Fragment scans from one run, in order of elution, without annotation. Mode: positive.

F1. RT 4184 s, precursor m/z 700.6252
364.428 3
390.464 3
580.880 3
581.907 18
582.900 58
583.859 24
642.185 1
642.845 2
664.895 1
682.009 7
683.074 16
683.850 100

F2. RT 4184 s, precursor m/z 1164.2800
252.008 2
253.856 2
308.248 2
363.199 2
430.709 2
481.502 2
531.260 2
572.004 2
580.640 15
581.642 69
582.645 100
583.649 67
584.651 16
787.723 2
793.432 2
1005.369 3
1081.966 2
1159.785 2

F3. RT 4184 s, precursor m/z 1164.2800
564.982 1
580.867 15
581.914 65
582.888 100
583.872 63
584.888 19

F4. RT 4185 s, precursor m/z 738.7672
183.154 9
570.979 8
577.760 7
580.941 46
606.907 27
607.914 100
608.972 7
631.671 7
650.924 17
655.937 22
667.947 10
673.943 19
676.109 12
679.008 12
680.870 19
685.923 36
688.060 17
690.062 10
694.429 16
703.960 29
720.863 86
721.986 18

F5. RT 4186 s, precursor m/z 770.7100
495.668 17
497.663 49
498.502 1
523.678 22
524.701 83
525.695 100
551.745 2
552.723 12
553.762 18
629.745 4
711.006 1
711.966 2
712.938 1
752.167 7
753.013 9
753.857 1

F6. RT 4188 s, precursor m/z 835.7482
497.699 5
507.908 4
521.719 4
525.648 7
535.693 6
536.808 5
537.705 8
549.712 5
562.699 8
563.839 12
564.775 9
577.913 7
589.873 5
590.746 4
611.774 5
723.898 11
776.821 25
779.962 100
801.122 4
817.435 8
818.116 15
819.075 13

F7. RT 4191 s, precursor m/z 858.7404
533.704 3
535.695 5
547.667 7
549.709 13
559.706 27
561.700 67
563.716 5
573.700 41
575.751 13
585.758 5
587.737 56
589.767 10
599.767 10
601.726 20
603.755 6
613.827 5
615.830 5
801.043 4
823.980 17
840.188 3
841.949 100
842.722 3

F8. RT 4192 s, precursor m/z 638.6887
325.650 2
370.682 2
484.770 2
550.843 1
576.830 4
577.769 2
578.785 7
580.504 2
582.740 4
592.932 2
602.947 4
619.961 13
620.852 100
621.919 24

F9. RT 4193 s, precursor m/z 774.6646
184.060 9
489.592 4
517.605 79
518.661 34
523.616 11
524.690 4
545.624 100
546.612 43
551.739 4
573.626 34
574.667 16
580.855 38
633.862 5
714.958 6
716.876 4
717.886 10
718.956 5
739.038 4
747.057 4
756.010 41
757.003 52
757.959 5

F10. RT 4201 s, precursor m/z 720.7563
184.117 4
227.255 3
297.367 3
395.488 4
437.659 4
465.683 3
479.779 2
493.718 5
507.593 4
521.694 2
535.796 3
549.821 2
563.644 3
577.190 2
579.851 2
619.860 3
647.877 4
667.918 3
685.932 25
702.096 9
703.136 36
703.931 100

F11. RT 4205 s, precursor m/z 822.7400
496.739 2
497.663 2
521.711 10
522.709 33
523.702 40
524.706 29
525.729 32
547.762 11
548.739 26
549.727 59
550.740 88
551.732 100
552.645 3
575.765 7
576.734 30
577.751 39
578.763 12
579.727 14
605.754 4
788.045 2
805.241 3
806.051 28

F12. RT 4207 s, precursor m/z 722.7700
179.233 1
383.467 1
452.681 1
479.717 1
593.929 1
597.650 1
604.908 1
605.883 2
635.936 3
643.901 1
646.973 4
647.889 10
659.971 1
664.822 2
669.917 16
686.987 4
687.942 51
693.112 1
704.047 6
705.109 29
705.955 100
706.800 3

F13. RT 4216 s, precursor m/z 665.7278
124.111 1
171.117 9
227.178 2
229.843 1
243.034 1
300.326 5
301.330 2
328.360 1
338.376 4
339.379 1
352.393 35
353.397 14
356.388 22
357.391 11
459.870 1
496.272 2
497.268 2
553.342 1
580.926 1
646.720 11
647.726 9
665.736 100

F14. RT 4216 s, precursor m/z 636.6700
282.315 15
300.326 100
324.362 17
326.342 12
327.345 12
328.357 29
338.377 19
341.359 5
352.393 15
356.388 92
618.694 18

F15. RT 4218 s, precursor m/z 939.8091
101.090 4
107.988 4
115.001 4
184.073 7
285.882 4
376.744 3
580.297 4
617.125 3
701.501 4
724.091 4
895.925 3
921.915 6
933.358 4
939.799 100

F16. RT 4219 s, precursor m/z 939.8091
460.096 6
552.686 5
575.791 5
601.778 8
614.642 5
652.015 6
657.867 9
659.907 5
712.885 5
855.029 12
863.787 6
877.584 5
880.007 29
881.135 7
881.989 15
894.204 9
903.166 5
904.407 7
908.695 13
921.328 41
922.199 100
923.256 26

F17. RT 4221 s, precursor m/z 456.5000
144.131 7
199.116 6
296.708 6
300.326 27
301.329 100
302.333 85
311.352 7
340.383 9
431.656 5

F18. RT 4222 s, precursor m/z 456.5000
227.095 10
303.748 100
312.757 28
329.738 37
340.672 36
357.795 15
358.708 6
366.329 9
367.721 35
368.675 65
371.654 10
376.455 11
380.352 8
386.826 9
396.339 9
399.658 10
409.756 9
410.762 56
413.461 7
414.399 12
421.110 18
438.485 74

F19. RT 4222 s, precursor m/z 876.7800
569.803 9
571.787 11
575.828 19
576.757 25
577.739 34
578.750 28
579.860 24
595.676 54
597.692 74
599.709 8
601.875 10
602.851 13
603.824 20
604.762 25
605.855 24
621.695 30
623.731 45
625.808 8
649.792 6
842.022 10
858.893 10
860.030 100

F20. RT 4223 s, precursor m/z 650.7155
169.126 2
195.170 2
590.784 2
631.845 3
632.984 40
633.913 100

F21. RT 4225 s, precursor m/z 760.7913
184.063 95
185.140 11
429.819 3
431.219 3
493.591 3
507.550 8
533.714 7
535.668 4
617.890 3
673.783 3
701.128 3
701.972 11
703.949 3
706.041 3
715.810 4
719.979 3
725.927 15
726.920 11
743.162 8
743.965 55
744.970 100
746.006 4

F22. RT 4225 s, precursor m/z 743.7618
95.086 59
97.101 35
109.101 81
111.117 35
113.060 45
121.101 21
123.081 16
123.117 73
125.133 15
127.075 13
137.096 22
137.132 53
141.091 16
149.132 14
151.112 15
151.148 40
155.107 34
165.164 20
169.122 15
179.143 16
725.754 23
743.771 100

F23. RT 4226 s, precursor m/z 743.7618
309.380 6
337.417 6
365.448 7
379.433 7
477.703 5
491.739 5
505.715 5
519.721 5
533.782 6
561.834 5
603.837 5
617.761 5
659.991 6
673.958 5
683.987 5
685.978 7
687.786 10
698.030 5
707.984 10
725.089 7
725.968 100
727.000 6

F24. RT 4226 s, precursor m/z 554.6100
268.300 3
269.304 3
282.316 3
283.319 4
296.331 77
297.335 100
298.338 11
300.326 9
301.329 12
324.362 2
325.366 3
535.601 43
536.604 12
554.615 89

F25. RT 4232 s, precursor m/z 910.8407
537.745 5
575.703 7
577.769 34
587.709 16
589.740 36
591.761 11
601.745 20
603.734 5
611.773 42
613.761 6
615.786 6
625.765 7
627.781 5
637.810 38
639.833 4
641.786 13
651.832 19
863.993 5
876.083 100
892.325 7
893.387 15
894.075 70

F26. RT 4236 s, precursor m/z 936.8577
563.795 6
577.735 11
601.822 5
603.787 31
611.828 4
613.745 14
615.733 9
617.798 8
627.734 14
637.785 71
639.771 4
641.823 8
651.829 8
663.790 12
677.873 15
851.969 5
879.099 6
902.104 100
903.031 4
918.540 5
919.462 19
920.121 58

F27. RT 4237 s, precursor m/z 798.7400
496.758 2
497.667 3
523.718 29
524.736 94
525.702 100
526.509 3
539.842 1
551.757 13
552.747 53
553.737 68
554.678 2
780.179 1
781.050 4
782.032 1

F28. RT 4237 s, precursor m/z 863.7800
525.703 41
553.757 20
563.713 44
564.759 46
565.775 43
566.771 44
575.828 20
576.712 27
577.753 45
578.765 36
589.733 28
590.753 38
591.801 41
592.742 54
603.842 20
604.857 21
606.761 21
804.976 21
807.949 39
845.340 31
846.118 66
847.027 100

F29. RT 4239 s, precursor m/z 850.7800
522.738 1
523.744 2
548.781 2
549.721 32
550.689 96
551.675 100
552.639 2
575.693 8
576.713 31
577.696 39
578.726 34
579.719 39
603.771 6
604.720 25
605.741 40
816.028 1
832.912 2
833.966 44
835.112 1

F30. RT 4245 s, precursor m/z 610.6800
352.683 9
353.669 12
592.051 100
593.057 6

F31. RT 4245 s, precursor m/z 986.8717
409.392 9
536.739 11
575.796 14
589.865 9
665.995 14
687.984 16
729.979 15
896.318 9
911.200 9
924.368 12
926.402 14
927.343 17
928.578 13
930.101 9
931.347 10
940.353 26
941.401 16
952.300 38
954.202 13
968.466 71
969.338 90
970.238 100

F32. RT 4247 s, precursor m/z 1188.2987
296.331 4
297.335 1
324.362 1
352.394 3
353.395 1
562.626 2
563.628 2
580.639 100
581.642 88
590.663 2
591.660 2
594.659 2
595.653 1
608.669 90
609.673 94

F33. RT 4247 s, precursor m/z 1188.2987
580.875 96
581.866 87
582.858 2
590.889 1
594.847 2
595.829 2
608.896 94
609.875 100
610.751 2

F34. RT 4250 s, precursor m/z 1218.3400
296.331 2
297.334 1
352.394 1
353.396 2
591.660 2
608.669 50
609.672 100
610.676 49

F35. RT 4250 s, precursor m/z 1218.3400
608.947 51
609.913 100
610.887 50
611.754 2

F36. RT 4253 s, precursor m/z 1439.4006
488.015 16
560.535 8
632.576 8
730.077 12
834.443 37
835.577 27
836.915 33
839.082 13
841.106 13
849.865 22
853.229 12
908.005 16
1071.201 22
1101.033 7
1131.482 35
1171.335 15
1234.391 17
1374.071 17
1398.315 24
1420.655 14
1421.776 100
1424.142 8

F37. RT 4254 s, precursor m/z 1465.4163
589.854 84
680.021 25
766.027 27
769.080 27
793.257 67
816.896 51
835.689 50
863.169 86
866.747 21
891.866 100
945.233 20
1128.385 56
1249.604 43
1293.487 27
1322.819 43
1335.498 34
1360.575 20
1371.242 24
1405.788 89
1430.273 21
1448.126 99
1458.253 27

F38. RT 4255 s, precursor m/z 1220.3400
292.247 1
296.331 2
298.339 1
352.394 1
353.395 2
354.402 2
591.659 1
593.661 1
608.668 18
609.672 72
610.676 100
611.679 68
612.683 16
619.565 1
686.290 1
768.362 1
881.458 1
1170.289 1

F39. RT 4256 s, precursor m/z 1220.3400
608.917 16
609.940 67
610.896 100
611.874 66
612.870 17

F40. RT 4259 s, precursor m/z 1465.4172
345.153 30
591.692 25
603.686 34
614.847 24
618.727 37
770.766 36
859.025 45
863.960 43
866.672 30
876.725 34
880.918 100
906.433 20
985.228 22
1071.602 30
1091.470 21
1129.691 27
1219.160 28
1292.797 40
1293.503 38
1405.747 31
1419.576 32
1449.023 30

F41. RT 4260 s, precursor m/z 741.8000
91.031 1
106.913 2
106.940 1
109.102 2
121.914 2
132.138 14
133.141 7
137.970 1
260.100 1
299.236 2
608.677 3
609.673 37
610.676 100
667.716 2
676.594 2

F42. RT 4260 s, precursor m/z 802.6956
184.165 5
490.733 3
536.922 3
546.682 2
548.935 5
549.711 2
550.492 3
562.830 2
608.899 100
609.648 3
610.842 3
726.849 3
742.206 3
742.962 3
743.900 4
745.002 4
747.045 7
757.196 2
767.156 4
768.132 5
785.033 57
786.086 15

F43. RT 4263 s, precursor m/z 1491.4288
552.893 70
720.712 39
744.872 51
788.965 64
834.959 44
865.278 90
888.157 47
889.708 93
906.072 58
932.088 44
964.583 60
1044.127 57
1049.102 39
1128.674 100
1143.485 58
1187.749 41
1198.628 56
1432.068 48
1450.981 47
1461.588 68
1472.722 77
1473.802 96

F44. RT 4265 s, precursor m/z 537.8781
127.155 2
223.250 2
239.302 21
240.199 4
281.330 18
282.299 13
283.298 5
297.200 3
299.324 2
333.275 4
420.498 2
439.471 4
476.528 2
481.683 4
504.283 23
505.226 18
510.670 3
519.464 11
520.405 97
521.380 100
522.171 6

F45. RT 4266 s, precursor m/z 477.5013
177.083 12
179.208 14
193.244 22
233.179 12
259.323 10
281.352 12
329.265 12
330.403 18
347.057 19
376.439 10
388.272 14
389.452 37
400.739 15
403.380 14
417.458 36
420.752 30
431.458 12
436.206 17
460.508 100
469.786 20

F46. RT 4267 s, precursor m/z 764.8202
437.684 2
493.721 2
507.797 2
508.734 2
535.857 2
536.784 11
579.843 2
609.011 10
688.360 2
689.324 5
690.074 6
704.885 2
705.730 2
707.113 2
712.068 17
722.908 2
728.890 3
730.065 57
731.225 3
745.805 2
747.129 38
748.061 100

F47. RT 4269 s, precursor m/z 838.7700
523.677 5
536.703 6
537.679 24
538.678 57
539.685 63
549.695 5
550.691 13
551.707 26
552.711 32
553.679 35
563.742 23
564.721 79
565.712 100
566.707 18
567.714 16
577.739 12
578.723 42
579.715 53
592.717 12
593.757 18
791.861 6
821.980 26

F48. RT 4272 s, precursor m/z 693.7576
366.746 2
367.670 2
427.048 3
498.717 2
523.334 2
549.811 2
578.739 2
596.979 2
608.966 13
617.880 4
633.785 7
635.065 3
635.730 3
646.932 2
648.739 4
651.727 3
657.956 3
661.848 2
675.193 17
676.095 49
676.989 100
677.905 4

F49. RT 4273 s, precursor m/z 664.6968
552.604 16
604.870 5
607.560 13
608.596 100
629.804 17
646.943 93
647.951 50

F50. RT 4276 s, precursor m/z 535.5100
237.282 31
281.301 59
307.373 89
517.689 100
518.724 23

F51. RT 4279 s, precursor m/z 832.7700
90.960 6
95.086 9
99.094 6
100.062 5
109.894 5
170.111 5
171.858 6
178.063 5
184.073 100
203.072 5
225.832 5
252.201 5
264.015 7
267.268 44
295.298 17
323.331 10
545.591 5
563.100 5
613.778 6
814.869 13

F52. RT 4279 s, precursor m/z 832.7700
355.348 17
510.879 8
533.806 8
535.729 10
547.667 10
548.882 6
549.773 7
559.793 7
561.795 37
567.114 11
575.688 9
576.707 6
580.628 6
587.723 15
594.956 6
773.211 10
777.047 6
786.077 13
787.217 6
798.151 7
815.076 100
816.110 88

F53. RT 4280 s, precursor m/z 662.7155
352.691 5
357.317 11
394.727 3
579.017 4
602.909 12
604.818 6
606.842 7
607.718 16
617.058 6
617.917 4
620.852 4
626.986 10
628.008 12
634.892 4
644.871 100
645.898 82
646.786 4

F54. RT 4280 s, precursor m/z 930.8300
93.070 43
95.085 61
97.102 40
109.101 50
110.105 42
121.101 83
128.083 38
253.853 38
265.258 50
341.295 61
397.025 38
593.145 38
603.528 52
605.538 55
606.544 88
607.549 61
625.512 84
629.538 46
649.517 100
659.737 34
795.010 34
814.829 34

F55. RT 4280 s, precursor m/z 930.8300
597.765 6
603.747 11
604.762 15
605.722 25
606.728 34
607.801 16
623.794 9
625.728 64
627.740 7
628.795 6
629.818 10
630.755 14
631.779 12
647.740 8
649.725 100
651.779 12
675.768 10
677.786 6
896.098 8
912.159 7
913.156 20
914.091 55

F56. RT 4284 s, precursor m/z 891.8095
535.720 14
551.820 17
553.577 46
554.758 16
571.953 12
572.798 13
577.807 44
578.829 40
579.726 15
592.851 21
593.812 42
594.833 24
604.931 27
609.826 12
618.877 14
720.972 17
833.662 21
847.263 12
857.866 15
874.288 29
875.214 100
876.110 45

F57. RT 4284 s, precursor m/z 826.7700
523.723 3
524.727 7
525.721 8
551.765 24
552.745 82
553.723 100
554.584 3
579.752 1
580.837 7
581.756 9
809.230 1

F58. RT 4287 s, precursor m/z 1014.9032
520.192 8
552.679 8
603.867 18
620.938 9
630.688 8
636.942 13
663.122 7
876.313 17
926.074 10
926.989 8
938.285 8
941.460 9
952.172 8
957.747 15
969.325 8
970.165 8
980.442 13
983.484 22
985.648 10
996.384 13
997.361 100
998.493 60

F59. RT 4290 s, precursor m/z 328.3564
113.090 100
122.952 19
190.098 51
197.947 24
206.784 40
269.310 21
298.685 53
312.218 68

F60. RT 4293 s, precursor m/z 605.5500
93.070 18
95.086 100
96.089 20
97.101 59
98.105 12
107.086 18
109.101 63
110.105 16
111.117 23
121.101 50
122.105 16
123.117 28
135.117 51
136.120 17
137.132 10
149.132 22
163.148 10
247.242 12
248.245 8
265.253 22
266.256 17
605.545 54

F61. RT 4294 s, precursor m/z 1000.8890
239.259 12
336.285 12
577.001 21
602.956 29
628.950 18
647.657 19
651.823 13
657.881 16
666.002 15
668.008 24
703.018 21
718.985 15
762.356 14
870.383 21
884.352 18
913.479 17
942.327 56
944.212 21
955.541 23
983.479 39
984.476 100
985.351 25

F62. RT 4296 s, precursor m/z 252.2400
180.858 100
195.242 58
196.865 1
210.218 5
210.861 1
224.802 2
233.266 1

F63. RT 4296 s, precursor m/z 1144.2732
570.719 12
584.765 15
683.997 25
740.053 14
802.771 16
815.962 13
871.890 18
877.252 11
892.793 32
893.697 23
907.157 13
912.019 11
913.387 15
941.277 15
1051.949 28
1085.509 12
1086.272 29
1087.072 13
1109.494 16
1115.143 17
1127.345 100
1128.411 35

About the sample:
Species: Homo sapiens
Acquired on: LTQ Orbitrap Velos
Material: primary human airway epithelial cells
Treatment: mock infection
Method: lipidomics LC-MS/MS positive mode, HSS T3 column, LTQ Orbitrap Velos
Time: 24 h
Data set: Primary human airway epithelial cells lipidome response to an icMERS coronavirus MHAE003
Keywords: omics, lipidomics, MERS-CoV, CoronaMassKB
